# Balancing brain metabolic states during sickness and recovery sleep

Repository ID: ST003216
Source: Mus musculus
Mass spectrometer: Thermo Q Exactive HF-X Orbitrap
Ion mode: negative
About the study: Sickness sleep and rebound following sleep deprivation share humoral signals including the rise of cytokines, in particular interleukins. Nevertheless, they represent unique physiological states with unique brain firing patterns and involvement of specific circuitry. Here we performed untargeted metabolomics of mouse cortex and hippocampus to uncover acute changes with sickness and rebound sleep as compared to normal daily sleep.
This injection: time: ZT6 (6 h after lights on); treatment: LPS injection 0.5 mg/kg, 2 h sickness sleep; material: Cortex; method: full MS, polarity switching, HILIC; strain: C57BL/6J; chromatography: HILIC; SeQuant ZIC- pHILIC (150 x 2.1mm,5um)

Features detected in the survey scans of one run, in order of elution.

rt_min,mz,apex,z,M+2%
6.86,334.9913,3.8e5,-,-
6.87,242.0781,2.2e6,1,-
6.87,278.0547,1.5e6,1,29
6.87,239.0035,7.9e5,-,-
6.87,327.0566,3.4e5,-,-
6.89,94.9250,7.8e5,-,-
6.91,196.0647,2.7e6,1,-
6.93,142.9984,1.5e6,-,-
6.93,189.0039,7.9e5,-,-
6.93,212.0233,4.4e5,-,-
6.95,208.9345,4.1e6,-,-
6.95,243.0620,3.9e6,1,-
6.95,128.0352,3.7e6,-,-
6.95,143.1076,2.8e6,-,-
6.95,147.0297,2.5e6,-,-
6.95,181.0287,2.4e6,1,4
6.95,256.0592,2.1e6,1,26
6.95,174.9565,1.7e6,-,-
6.95,210.9315,1.6e6,-,-
6.95,294.9931,1.3e6,1,-
6.95,92.9279,1.2e6,-,-
6.95,330.9187,1.0e6,1,41
6.95,189.0403,8.6e5,1,7
6.95,312.9081,8.3e5,1,-
6.95,258.9208,7.2e5,-,-
6.95,178.0542,5.4e5,-,-
6.95,232.9245,4.6e5,-,-
6.95,153.0304,4.3e5,-,-
6.95,293.9970,3.8e5,-,-
6.95,276.9313,3.6e5,-,-
6.95,198.9542,3.5e5,-,-
6.95,288.9088,3.3e5,-,-
6.97,94.9250,8.4e5,-,-
6.97,211.0392,4.2e5,-,-
6.99,107.0362,6.2e5,-,-
6.99,286.9117,6.2e5,-,-
6.99,72.9430,4.6e5,-,-
6.99,209.9340,4.0e5,-,-
7.01,147.0298,2.8e6,-,-
7.01,111.0086,1.4e6,-,-
7.01,215.0327,9.9e5,-,-
7.01,130.9571,7.6e5,-,-
7.01,70.9460,5.7e5,-,-
7.01,132.8677,5.2e5,-,-
7.01,78.9590,5.0e5,-,-
7.01,314.9052,4.1e5,1,-
7.01,132.0301,4.0e5,-,-
7.01,258.0749,3.7e5,-,-
7.01,188.0927,3.5e5,-,-
7.03,317.0988,3.7e6,1,-
7.03,142.9984,1.6e6,1,-
7.03,226.0123,1.3e6,1,37
7.03,117.0192,8.9e5,-,-
7.03,99.0086,8.3e5,-,-
7.03,112.9877,6.7e5,-,-
7.03,269.0545,4.7e5,-,-
7.04,252.0658,1.2e6,1,4
7.04,145.0141,9.4e5,-,-
7.04,134.8945,9.0e5,-,-
7.08,122.0854,4.2e6,-,-
7.08,121.0294,3.7e6,-,-
7.08,143.1076,2.9e6,-,-
7.08,76.9700,8.4e5,-,-
7.12,93.0345,3.3e6,-,-
7.12,172.9577,6.5e5,-,-
7.14,122.0854,4.6e6,-,-
7.18,85.0294,1.2e6,-,-
7.18,172.9578,1.1e6,-,-
7.18,173.0090,9.5e5,-,-
7.18,336.8982,4.1e5,-,-
7.18,111.0199,4.0e5,-,-
7.19,333.0955,7.0e5,-,-
7.21,151.0610,2.1e6,1,-
7.21,84.0090,1.1e6,-,-
7.23,111.0086,1.4e6,-,-
7.23,165.0404,9.4e5,-,-
7.23,123.9019,3.8e5,-,-
7.25,135.0298,3.9e6,-,-
7.25,93.0345,3.5e6,-,-
7.25,152.9957,9.5e5,-,-
7.27,91.0220,4.3e6,-,-
7.27,287.0519,1.4e6,1,-
7.27,166.9935,1.4e6,-,-
7.27,84.0090,1.1e6,1,-
7.27,111.0199,9.6e5,-,-
7.29,95.9801,1.1e6,-,-
7.29,156.9459,5.2e5,-,-
7.31,185.0124,4.4e5,-,-
7.33,115.0763,4.6e6,-,-
7.33,120.0697,2.9e6,-,-
7.33,96.9695,2.0e6,-,-
7.35,114.0559,4.7e6,1,-
7.35,101.0607,3.9e6,-,-
7.35,121.0294,3.8e6,-,-
7.35,138.0195,3.6e6,-,-
7.35,128.0352,3.4e6,-,-
7.35,147.0298,3.2e6,-,-
7.35,143.1076,3.0e6,-,-
7.35,87.0451,3.0e6,-,-
7.35,129.0920,2.4e6,-,-
7.36,139.9844,2.2e6,-,-
7.36,165.0404,1.9e6,-,-
7.36,85.0294,1.1e6,-,-
7.36,123.0450,3.3e5,-,-
7.42,128.0352,3.8e6,-,-
7.42,165.0404,2.7e6,-,-
7.42,165.0192,9.1e5,-,-
7.42,78.9590,5.4e5,-,-
7.44,101.0607,3.9e6,-,-
7.44,147.0298,3.7e6,-,-
7.44,211.0012,3.4e6,1,-
7.44,174.9565,2.1e6,-,-
7.44,96.9695,2.0e6,-,-
7.44,209.0302,1.2e6,-,-
7.44,168.0777,3.9e5,-,-
7.48,156.9460,5.4e5,-,-
7.50,116.9284,4.6e5,-,-
7.51,173.0090,9.4e5,-,-
7.53,115.0763,4.6e6,-,-
7.53,93.0345,3.6e6,-,-
7.53,76.9700,9.2e5,-,-
7.55,147.0298,4.1e6,-,-
7.55,167.0209,3.8e6,1,-
7.55,138.0195,3.5e6,-,-
7.55,87.0451,2.9e6,-,-
7.55,197.0219,1.2e6,1,-
7.59,185.0124,1.6e6,1,6
7.59,84.0090,1.2e6,-,-
7.59,107.0362,3.6e5,-,-
7.61,95.9801,9.4e5,-,-
7.61,96.9773,7.8e5,-,-
7.61,182.0730,5.0e5,-,-
7.65,147.0298,4.7e6,-,-
7.67,101.0607,4.0e6,-,-
7.67,219.1753,2.9e6,-,-
7.67,145.0141,7.8e5,-,-
7.67,179.0560,4.7e5,-,-
7.68,91.0220,4.3e6,-,-
7.68,222.0982,3.0e6,1,-
7.68,73.0294,1.9e6,-,-
7.68,160.0978,4.4e5,-,-
7.70,101.0243,1.6e6,1,-
7.70,159.0773,1.5e6,1,-
7.72,87.0087,3.3e6,-,-
7.72,173.0090,1.3e6,-,-
7.72,85.0294,1.1e6,-,-
7.72,254.0152,5.1e5,-,-
7.72,437.0699,4.6e5,-,-
7.72,343.1782,4.4e5,1,-
7.74,115.0763,4.7e6,-,-
7.74,121.0294,3.9e6,-,-
7.74,143.1076,3.0e6,-,-
7.74,73.0294,1.9e6,-,-
7.74,166.9935,1.3e6,-,-
7.74,95.9801,9.3e5,-,-
7.74,181.0698,8.5e5,-,-
7.74,351.1988,7.7e5,-,-
7.74,189.0904,7.4e5,-,-
7.74,341.1715,5.8e5,1,-
7.76,87.0450,3.0e6,-,-
7.76,142.9984,1.2e6,1,-
7.76,401.1814,8.1e5,1,14
7.76,78.9590,5.8e5,-,-
7.76,393.1610,5.0e5,1,25
7.76,391.1543,4.9e5,1,32
7.80,111.0086,2.1e6,-,-
7.80,156.9459,7.7e5,-,-
7.83,101.0607,4.0e6,-,-
7.83,85.0294,1.1e6,-,-
7.83,99.0087,8.2e5,-,-
7.85,128.0352,3.8e6,-,-
7.85,93.0345,3.7e6,-,-
7.85,157.0365,1.0e6,-,-
7.85,190.0356,6.6e5,-,-
7.87,115.0763,4.7e6,-,-
7.87,157.1232,4.0e6,-,-
7.87,195.0508,2.9e6,1,-
7.87,219.1753,2.9e6,-,-
7.87,174.9565,2.8e6,-,-
7.87,96.9695,1.8e6,-,-
7.87,84.0090,1.1e6,-,-
7.89,138.0195,3.7e6,-,-
7.93,101.0607,4.2e6,-,-
7.93,219.1753,3.0e6,-,-
7.93,96.9695,1.8e6,-,-
7.93,157.0366,1.2e6,1,-
7.93,175.0246,1.1e6,-,-
7.95,121.0294,3.8e6,-,-
7.95,93.0345,3.6e6,-,-
7.97,94.9901,5.1e5,-,-
7.99,181.0717,4.5e6,1,-
7.99,85.0294,1.2e6,-,-
7.99,76.9700,8.1e5,-,-
8.00,128.0352,3.8e6,-,-
8.00,93.0345,3.6e6,-,-
8.00,173.0930,1.2e6,1,-
8.00,99.0086,9.2e5,-,-
8.00,192.0230,7.8e5,-,-
8.00,78.9590,4.6e5,-,-
8.02,87.0450,3.0e6,-,-
8.02,383.0466,1.4e6,1,-
8.04,194.9056,1.3e6,-,-
8.04,116.9284,1.3e6,-,-
8.04,226.9963,1.0e6,-,-
8.04,228.9932,3.4e5,-,-
8.06,165.0404,3.0e6,-,-
8.06,174.0168,1.5e6,-,-
8.06,156.9460,9.7e5,-,-
8.06,211.0012,3.3e5,-,-
8.08,173.0090,9.8e5,-,-
8.08,500.1258,8.3e5,1,-
8.08,170.0457,3.7e5,-,-
8.10,91.0220,4.5e6,-,-
8.10,190.0356,7.8e5,1,-
8.10,617.2051,7.3e5,1,-
8.10,518.1362,3.7e5,1,-
8.12,165.0404,3.7e6,1,-
8.12,111.0086,2.6e6,-,-
8.12,290.0880,1.2e6,1,-
8.12,320.0919,5.5e5,1,-
8.12,519.1864,4.1e5,-,-
8.14,401.0570,1.1e6,1,-
8.14,94.9903,4.4e5,-,-
8.15,143.1076,3.2e6,-,-
8.15,145.0141,8.9e5,1,8
8.15,115.0035,4.2e5,-,-
8.17,333.0495,4.3e5,1,-
8.19,209.0302,2.4e6,-,-
8.19,171.1389,1.4e6,-,-
8.19,85.0294,1.1e6,-,-
8.19,173.0091,1.0e6,-,-
8.19,76.9700,7.4e5,-,-
8.19,105.9358,3.6e5,-,-
8.21,93.0345,3.8e6,-,-
8.21,111.0086,3.0e6,1,-
8.21,99.0086,9.6e5,-,-
8.21,112.9879,9.6e5,-,-
8.21,190.0356,9.5e5,-,-
8.21,71.0138,5.9e5,-,-
8.21,347.1029,3.3e5,-,-
8.23,83.0138,4.2e5,-,-
8.23,175.0419,3.7e5,-,-
8.23,383.1142,3.6e5,-,-
8.25,115.0763,4.7e6,-,-
8.25,73.0294,2.1e6,-,-
8.25,102.0195,4.1e5,-,-
8.27,128.0352,4.1e6,-,-
8.29,157.1232,4.3e6,-,-
8.29,101.0607,4.3e6,-,-
8.29,121.0294,4.0e6,-,-
8.29,138.0195,3.6e6,-,-
8.29,87.0450,3.5e6,-,-
8.29,118.0508,8.0e5,-,-
8.29,386.1126,7.0e5,1,-
8.29,234.9233,6.5e5,-,-
8.29,356.9757,4.9e5,-,-
8.30,99.0086,1.2e6,-,-
8.30,175.0042,9.6e5,-,-
8.30,372.0308,6.2e5,-,-
8.30,423.0951,5.0e5,-,-
8.30,278.9983,4.8e5,-,-
8.30,389.0128,4.2e5,-,-
8.30,350.9886,3.9e5,-,-
8.30,288.1200,3.3e5,-,-
8.32,174.9569,3.7e6,-,-
8.32,175.0428,3.1e6,-,-
8.32,373.0387,2.6e6,1,57
8.32,175.0186,1.5e6,1,-
8.32,348.9328,1.0e6,-,-
8.32,350.9307,1.0e6,-,-
8.32,365.0358,9.8e5,1,-
8.32,172.9008,7.2e5,-,-
8.32,234.9914,6.6e5,-,-
8.32,88.0120,5.8e5,-,-
8.32,174.8987,5.1e5,-,-
8.32,175.0107,4.7e5,-,-
8.34,87.0451,3.1e6,-,-
8.34,73.0294,2.2e6,-,-
8.34,253.0020,1.6e6,1,-
8.34,135.0298,1.4e6,-,-
8.34,393.0481,9.7e5,1,-
8.34,421.0794,8.8e5,1,-
8.34,437.0197,6.5e5,-,-
8.34,175.0379,6.2e5,-,-
8.34,174.9821,5.3e5,-,-
8.34,201.0211,5.1e5,-,-
8.34,175.0144,5.1e5,-,-
8.34,127.0035,4.5e5,-,-
8.34,86.0009,3.4e5,-,-
8.36,121.0294,4.1e6,-,-
8.36,93.0345,4.0e6,-,-
8.36,219.1753,3.7e6,-,-
8.36,358.0462,3.2e6,1,50
8.36,350.0489,1.8e6,-,-
8.36,156.9459,1.6e6,-,-
8.36,263.0705,4.1e5,-,-
8.36,166.0508,3.5e5,-,-
8.38,87.0450,3.5e6,-,-
8.38,335.0951,1.9e6,-,-
8.38,126.0029,1.5e6,-,-
8.38,322.0211,7.9e5,-,-
8.38,113.0243,6.1e5,-,-
8.38,321.0134,5.9e5,-,-
8.38,175.7007,5.2e5,-,-
8.38,174.3524,4.8e5,2,-
8.38,257.0066,3.8e5,-,-
8.38,299.9711,3.7e5,-,-
8.38,217.0034,3.5e5,-,-
8.40,271.0039,2.0e6,-,-
8.40,286.9777,3.9e5,-,-
8.40,299.0313,3.3e5,-,-
8.42,175.0281,2.1e6,-,-
8.42,123.0614,1.4e6,-,-
8.42,175.0329,5.3e5,-,-
8.42,174.9838,4.2e5,-,-
8.44,143.1076,3.2e6,-,-
8.44,76.9700,7.5e5,-,-
8.44,299.0536,5.5e5,-,-
8.45,126.0113,2.8e6,-,-
8.45,171.0064,1.8e6,-,-
8.45,171.1389,1.6e6,-,-
8.45,99.0087,6.9e5,-,-
8.47,254.6978,3.9e5,-,-
8.49,138.0195,3.6e6,-,-
8.49,81.9530,6.6e5,-,-
8.49,94.9901,3.4e5,-,-
8.51,115.0763,4.7e6,-,-
8.51,101.0607,4.2e6,-,-
8.51,121.0295,4.2e6,-,-
8.51,123.9968,4.0e6,1,6
8.51,124.0118,2.1e6,-,-
8.51,124.0113,2.0e6,-,-
8.51,123.9816,9.0e5,-,-
8.51,874.0964,7.9e5,-,-
8.51,123.9905,5.1e5,-,-
8.51,249.0299,3.3e5,-,-
8.53,111.9470,2.2e6,-,-
8.53,78.9589,1.7e6,-,-
8.53,624.0664,1.6e6,1,22
8.53,749.0814,1.1e6,-,-
8.53,751.0769,3.9e5,-,-
8.55,499.0513,4.4e6,1,20
8.55,374.0363,4.2e5,-,-
8.57,124.4103,8.8e5,-,-
8.57,81.9531,8.7e5,-,-
8.57,250.0213,6.8e5,-,-
8.58,506.1245,1.5e6,1,-
8.58,181.0270,1.2e6,-,-
8.58,123.6061,8.8e5,-,-
8.58,106.9807,8.2e5,-,-
8.58,80.9651,5.4e5,-,-
8.58,167.0113,5.0e5,-,-
8.58,249.0288,3.5e5,-,-
8.60,226.0485,3.9e6,1,-
8.60,96.9695,1.8e6,-,-
8.60,631.1398,1.0e6,-,-
8.60,428.1087,4.2e5,-,-
8.60,230.0195,4.1e5,-,-
8.62,125.0042,3.3e6,-,-
8.62,78.9590,2.7e6,-,-
8.62,152.9957,1.2e6,-,-
8.62,125.0006,1.2e6,-,-
8.62,130.0506,8.3e5,-,-
8.62,316.0341,4.3e5,-,-
8.64,254.0338,5.1e5,-,-
8.66,96.9695,1.8e6,-,-
8.66,242.0798,6.0e5,-,-
8.66,505.1062,4.1e5,-,-
8.68,89.0243,1.3e6,-,-
8.70,471.0702,4.7e6,1,4
8.70,129.0192,4.7e6,-,-
8.70,138.0195,3.7e6,-,-
8.70,87.0087,3.6e6,-,-
8.70,387.1649,3.4e6,1,-
8.70,195.0508,2.0e6,1,-
8.70,88.0425,7.7e5,-,-
8.70,130.0730,7.2e5,-,-
8.70,386.1460,6.7e5,-,-
8.70,255.0767,3.6e5,-,-
8.71,121.0294,4.5e6,-,-
8.71,101.0607,4.3e6,-,-
8.71,174.9565,1.9e6,-,-
8.71,202.0720,1.4e6,-,-
8.73,129.0920,2.9e6,-,-
8.73,125.0176,1.0e6,-,-
8.73,346.0750,4.8e5,-,-
8.73,346.0327,3.5e5,-,-
8.75,341.1497,6.3e5,-,-
8.75,283.1134,5.2e5,-,-
8.75,654.3403,4.5e5,-,-
8.77,78.9590,3.7e6,-,-
8.77,392.2010,2.4e6,1,-
8.77,131.0590,2.3e6,-,-
8.77,86.5157,2.3e6,-,-
8.77,608.1952,1.8e6,1,-
8.77,477.1250,1.5e6,1,-
8.77,92.0474,7.9e5,-,-
8.77,347.9379,4.0e5,-,-
8.77,344.1885,3.6e5,-,-
8.79,693.1195,4.4e6,1,5
